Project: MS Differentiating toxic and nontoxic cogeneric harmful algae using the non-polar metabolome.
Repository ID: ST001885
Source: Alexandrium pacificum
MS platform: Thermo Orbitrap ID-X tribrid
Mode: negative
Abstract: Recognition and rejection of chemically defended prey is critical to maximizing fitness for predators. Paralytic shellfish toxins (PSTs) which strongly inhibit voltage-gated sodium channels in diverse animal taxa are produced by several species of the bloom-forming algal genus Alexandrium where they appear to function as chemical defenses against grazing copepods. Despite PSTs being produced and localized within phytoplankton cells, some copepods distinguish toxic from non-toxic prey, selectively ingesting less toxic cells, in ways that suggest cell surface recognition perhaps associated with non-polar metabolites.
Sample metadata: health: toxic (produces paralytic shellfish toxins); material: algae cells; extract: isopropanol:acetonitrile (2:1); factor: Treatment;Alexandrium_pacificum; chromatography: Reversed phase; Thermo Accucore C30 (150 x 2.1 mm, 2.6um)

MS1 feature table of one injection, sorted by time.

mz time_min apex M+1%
168.836 0.70 1.6e5 -
172.830 0.70 1.4e5 -
723.503 0.71 3.1e5 41
320.888 0.71 2.6e5 -
226.966 0.72 6.3e5 -
310.070 0.72 3.5e5 -
208.956 0.72 3.0e5 -
939.642 0.72 1.8e5 51
312.067 0.72 1.4e5 -
284.925 0.72 1.3e5 -
330.917 0.73 5.8e5 -
255.902 0.73 2.5e5 -
215.033 0.73 2.2e5 -
274.964 0.73 2.0e5 -
298.849 0.73 1.7e5 -
266.925 0.74 7.5e5 15
257.897 0.74 5.0e5 14
340.946 0.74 4.2e5 25
491.892 0.74 3.1e5 -
434.869 0.74 3.1e5 -
390.873 0.74 2.7e5 -
266.865 0.74 2.2e5 -
398.905 0.74 2.1e5 -
274.896 0.74 2.0e5 -
280.921 0.74 1.5e5 -
346.824 0.74 1.5e5 -
448.893 0.74 1.4e5 -
512.886 0.74 1.4e5 -
326.920 0.74 1.4e5 -
154.970 0.74 1.3e5 -
482.860 0.75 7.4e5 40
444.898 0.75 6.8e5 33
312.857 0.75 4.4e5 20
320.889 0.75 4.4e5 26
470.834 0.75 4.3e5 -
380.905 0.75 4.0e5 24
281.918 0.75 3.4e5 18
436.867 0.75 3.4e5 35
388.876 0.75 3.3e5 -
380.844 0.75 3.1e5 -
586.810 0.75 2.8e5 54
454.927 0.75 2.7e5 46
471.835 0.75 2.3e5 -
360.847 0.75 2.2e5 38
359.850 0.75 2.1e5 -
502.857 0.75 2.0e5 -
224.812 0.75 2.0e5 -
594.842 0.75 1.8e5 51
426.838 0.75 1.8e5 -
494.826 0.75 1.7e5 32
212.940 0.75 1.7e5 -
318.888 0.75 1.6e5 -
276.893 0.75 1.6e5 -
224.907 0.75 1.6e5 -
302.828 0.75 1.5e5 -
305.903 0.75 1.4e5 -
271.889 0.75 1.4e5 -
324.823 0.75 1.4e5 -
201.951 0.75 1.4e5 -
295.874 0.75 1.3e5 -
484.797 0.75 1.3e5 -
548.851 0.75 1.3e5 -
403.089 0.75 1.3e5 -
480.863 0.76 6.4e5 45
472.831 0.76 6.4e5 36
370.876 0.76 6.2e5 35
248.865 0.76 6.1e5 16
356.852 0.76 4.3e5 30
310.860 0.76 3.4e5 27
238.835 0.76 3.0e5 -
233.845 0.76 3.0e5 -
462.802 0.76 2.9e5 45
558.878 0.76 2.3e5 37
222.969 0.76 2.3e5 -
348.821 0.76 2.2e5 -
378.847 0.76 2.1e5 -
217.938 0.76 2.0e5 -
504.855 0.76 2.0e5 -
264.868 0.76 1.9e5 -
460.805 0.76 1.8e5 -
494.886 0.76 1.8e5 -
501.921 0.76 1.7e5 -
290.957 0.76 1.6e5 -
296.851 0.76 1.6e5 -
150.947 0.76 1.5e5 -
550.848 0.76 1.5e5 55
492.829 0.76 1.4e5 -
331.918 0.76 1.4e5 -
226.809 0.76 1.4e5 -
475.829 0.76 1.4e5 -
476.826 0.76 1.4e5 -
324.883 0.76 1.3e5 -
400.902 0.76 1.3e5 -
288.820 0.76 1.3e5 -
540.819 0.76 1.3e5 -
382.842 0.76 1.3e5 -
514.884 0.76 1.2e5 -
490.892 0.77 6.3e5 -
279.921 0.77 6.0e5 -
492.889 0.77 4.9e5 -
493.890 0.77 2.6e5 -
206.908 0.77 2.6e5 -
269.892 0.77 2.3e5 -
584.813 0.77 2.1e5 -
289.949 0.77 2.1e5 -
165.940 0.77 2.0e5 -
350.818 0.77 1.7e5 -
152.973 0.77 1.6e5 -
304.826 0.77 1.5e5 -
408.934 0.77 1.4e5 -
435.870 0.77 1.4e5 -
155.911 0.78 5.4e5 -
157.908 0.78 4.1e5 -
332.915 0.78 3.4e5 -
182.930 0.78 1.9e5 -
208.906 0.78 1.9e5 -
191.922 0.78 1.5e5 -
311.074 0.78 1.2e5 -
243.099 0.79 4.1e5 -
273.963 0.79 2.9e5 -
216.981 0.79 2.2e5 -
207.007 0.79 2.2e5 -
258.062 0.79 1.7e5 -
211.958 0.79 1.7e5 -
294.039 0.79 1.6e5 -
266.044 0.79 2.7e5 -
296.078 0.79 2.1e5 -
276.954 0.79 1.5e5 -
713.474 0.80 6.1e5 40
279.101 0.80 4.0e5 -
500.921 0.80 3.9e5 -
323.090 0.80 3.9e5 -
216.049 0.80 2.8e5 -
327.120 0.80 2.5e5 -
166.833 0.80 2.1e5 -
502.918 0.80 2.0e5 -
232.998 0.80 1.5e5 -
309.075 0.80 1.3e5 -
379.116 0.81 8.7e5 -
321.111 0.81 7.8e5 20
349.106 0.81 6.2e5 -
487.306 0.81 4.4e5 -
337.106 0.81 4.3e5 -
335.090 0.81 3.4e5 -
365.101 0.81 3.4e5 -
291.101 0.81 3.1e5 -
295.096 0.81 2.8e5 -
161.944 0.81 2.4e5 -
410.167 0.81 2.4e5 -
351.103 0.81 2.2e5 -
209.944 0.81 2.2e5 -
311.091 0.81 2.0e5 -
227.060 0.81 1.9e5 -
335.108 0.81 1.8e5 -
305.116 0.81 1.8e5 -
303.101 0.81 1.7e5 -
465.154 0.81 1.7e5 -
281.098 0.81 1.6e5 -
435.180 0.82 8.9e5 23
393.132 0.82 8.5e5 21
405.169 0.82 7.4e5 -
419.148 0.82 6.9e5 23
437.159 0.82 6.4e5 -
347.126 0.82 6.2e5 -
353.137 0.82 6.0e5 -
333.111 0.82 6.0e5 -
363.158 0.82 5.8e5 -
375.122 0.82 5.7e5 -
449.159 0.82 5.4e5 -
477.190 0.82 5.0e5 -
361.106 0.82 4.8e5 -
435.143 0.82 4.5e5 -
381.132 0.82 4.3e5 -
237.044 0.82 4.2e5 -
309.111 0.82 4.1e5 -
493.186 0.82 4.1e5 -
319.095 0.82 3.9e5 -
371.096 0.82 3.8e5 -
391.116 0.82 3.7e5 -
367.116 0.82 3.7e5 -
425.159 0.82 3.7e5 -
479.170 0.82 3.5e5 -
385.112 0.82 3.5e5 -
421.127 0.82 3.4e5 -
461.159 0.82 3.1e5 -
305.080 0.82 3.0e5 -
351.158 0.82 3.0e5 -
439.174 0.82 2.9e5 -
519.201 0.82 2.7e5 -
429.138 0.82 2.7e5 -
503.206 0.82 2.4e5 -
505.186 0.82 2.4e5 -
447.143 0.82 2.3e5 -
407.112 0.82 2.3e5 -
355.134 0.82 2.3e5 -
289.085 0.82 2.3e5 -
381.113 0.82 2.2e5 -
295.119 0.82 2.2e5 -
339.121 0.82 2.2e5 -
347.090 0.82 2.2e5 -
